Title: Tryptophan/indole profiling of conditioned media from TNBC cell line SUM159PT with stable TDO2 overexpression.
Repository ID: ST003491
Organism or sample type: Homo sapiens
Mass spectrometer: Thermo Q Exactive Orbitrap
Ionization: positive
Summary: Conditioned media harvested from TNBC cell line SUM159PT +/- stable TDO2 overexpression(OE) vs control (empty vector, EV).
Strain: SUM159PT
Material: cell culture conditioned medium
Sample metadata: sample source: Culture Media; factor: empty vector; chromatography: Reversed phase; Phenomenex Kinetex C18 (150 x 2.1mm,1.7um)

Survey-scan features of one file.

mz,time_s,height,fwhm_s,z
154.985,271,3.4e4,3,-
136.953,271,2.6e4,30,-
187.126,271,1.8e4,3,-
88.968,272,1.9e4,9,-
138.980,272,1.8e4,3,-
101.011,272,2.4e4,6,-
141.964,273,2.7e4,9,-
114.558,273,2.6e4,7,-
188.978,273,2.1e4,4,-
119.025,273,1.8e4,3,-
97.028,273,1.8e4,5,-
201.972,273,1.6e4,4,-
160.972,273,4.0e4,22,-
129.091,273,2.5e4,29,-
112.076,273,2.4e4,8,-
209.153,273,2.3e4,8,-
126.055,273,2.3e4,8,-
213.185,273,2.0e4,15,-
86.506,273,2.0e4,3,-
103.131,273,2.0e4,4,-
143.034,273,1.8e4,4,-
142.097,273,1.9e4,2,-
85.040,273,1.5e4,2,-
144.961,274,2.9e4,20,-
237.431,274,2.1e4,5,-
106.992,274,2.0e4,8,-
249.970,274,1.6e4,1,-
85.084,274,1.7e4,8,-
187.133,275,1.5e4,2,-
127.075,276,5.5e4,2,-
177.980,276,2.4e4,17,-
182.993,276,3.3e4,10,-
175.119,276,2.1e4,5,-
90.008,276,6.1e4,3,-
151.937,276,5.9e4,27,-
78.999,276,2.4e4,3,-
129.959,276,1.9e4,3,-
85.040,276,1.6e4,5,-
149.966,277,2.0e4,5,-
182.978,277,3.1e4,1,-
197.103,277,2.8e4,21,-
192.990,277,2.4e4,18,-
112.956,277,2.2e4,2,-
107.085,277,1.9e4,4,-
217.998,277,1.8e4,3,-
141.953,278,2.4e4,13,-
193.122,278,2.0e4,7,-
138.066,278,2.0e4,3,-
201.008,278,2.0e4,6,-
88.968,278,1.7e4,3,-
242.982,278,1.7e4,13,-
104.107,278,2.9e4,4,-
173.001,278,2.3e4,14,-
113.969,278,2.3e4,7,-
77.001,278,2.1e4,8,-
103.131,278,2.0e4,3,-
199.996,278,2.0e4,4,-
143.034,278,1.9e4,6,-
348.946,278,1.9e4,5,-
101.012,278,1.9e4,2,-
140.991,278,1.7e4,4,-
177.956,278,1.5e4,3,-
115.964,279,2.4e5,2,-
105.520,279,1.0e5,42,-
122.060,279,2.6e4,23,-
174.034,279,2.1e4,6,-
96.044,279,2.1e4,7,-
303.883,279,2.0e4,5,-
208.943,279,1.9e4,6,-
155.070,279,1.7e4,12,-
149.060,279,1.7e4,4,-
137.060,279,1.7e4,9,-
168.998,279,1.5e4,9,-
183.985,279,4.0e4,5,-
141.964,279,2.3e4,12,-
247.943,279,2.1e4,3,-
202.029,279,2.1e4,8,-
165.091,279,2.0e4,5,-
114.021,279,1.8e4,5,-
127.979,279,1.5e4,6,-
228.232,280,1.8e4,5,-
120.981,280,2.6e4,13,-
115.964,281,2.6e5,3,-
113.960,281,5.1e4,12,-
127.075,281,4.4e4,4,-
169.086,281,2.4e4,35,-
138.980,281,1.5e4,4,-
113.096,282,1.5e4,5,-
122.547,282,3.3e5,5,-
90.008,282,5.4e4,2,-
182.978,282,2.8e4,10,-
90.091,282,2.4e4,3,-
301.975,282,2.3e4,9,-
185.023,282,2.1e4,14,-
175.119,282,2.0e4,5,-
268.103,282,1.7e4,5,-
133.061,282,1.6e4,3,-
173.960,282,1.6e4,2,-
357.951,282,2.1e4,4,-
195.122,282,1.8e4,5,-
191.992,282,1.8e4,5,-
101.012,283,2.0e4,5,-
115.095,283,1.8e4,4,-
78.999,283,1.9e4,6,-
103.131,284,1.9e4,4,-
129.959,284,1.6e4,5,-
103.039,284,1.6e4,6,-
119.957,285,1.7e4,8,-
118.065,285,1.3e4,3,-
173.960,287,1.9e4,2,-
234.947,287,1.9e4,7,-
295.896,287,1.6e4,4,-
328.915,287,1.6e4,3,-
135.992,287,1.5e4,5,-
194.096,287,1.8e4,3,-
100.063,287,1.7e4,3,-
147.113,287,1.5e4,3,-
209.153,287,1.8e4,14,-
138.066,287,1.5e4,6,-
112.520,288,3.6e4,9,-
91.524,288,1.9e4,8,-
83.049,288,1.8e4,12,-
133.061,288,1.6e4,7,-
113.096,288,1.5e4,5,-
92.071,288,1.5e4,13,-
149.966,288,1.5e4,7,-
89.034,288,1.4e4,2,-
169.960,288,1.4e4,6,-
112.956,288,1.8e4,8,-
90.091,288,1.8e4,5,-
154.985,289,2.3e4,4,-
235.169,289,2.0e4,7,-
90.008,290,2.9e4,2,-
97.028,290,2.8e4,16,-
103.095,290,1.9e4,6,-
267.901,290,1.8e4,5,-
202.029,290,1.7e4,4,-
208.944,290,1.7e4,4,-
126.990,290,1.5e4,5,-
214.003,290,1.4e4,4,-
141.964,290,1.4e4,2,-
250.147,290,1.4e4,4,-
160.972,290,3.5e4,2,-
160.965,290,1.8e4,10,-
247.943,290,1.6e4,7,-
226.975,290,1.4e4,3,-
99.092,290,1.3e4,3,-
90.529,291,1.6e4,2,-
90.008,292,2.9e4,2,-
129.102,292,1.8e4,5,-
128.082,292,1.2e4,5,-
191.992,293,1.5e4,4,-
164.001,293,1.4e4,3,-
107.085,293,1.4e4,3,-
155.070,294,1.7e4,12,-
88.525,294,1.7e4,11,-
138.066,294,1.7e4,4,-
114.073,294,1.8e4,6,-
78.999,294,1.3e4,2,-
100.112,295,1.7e4,4,-
163.075,295,1.5e4,5,-
137.060,295,1.4e4,6,-
90.008,296,3.6e4,5,-
156.102,296,2.0e4,6,-
182.993,296,1.9e4,2,-
112.956,296,1.7e4,6,-
113.096,296,1.6e4,3,-
114.961,296,1.6e4,4,-
143.034,296,1.6e4,5,-
282.910,296,1.4e4,2,-
94.545,297,8.0e4,9,-
104.034,298,1.4e4,3,-
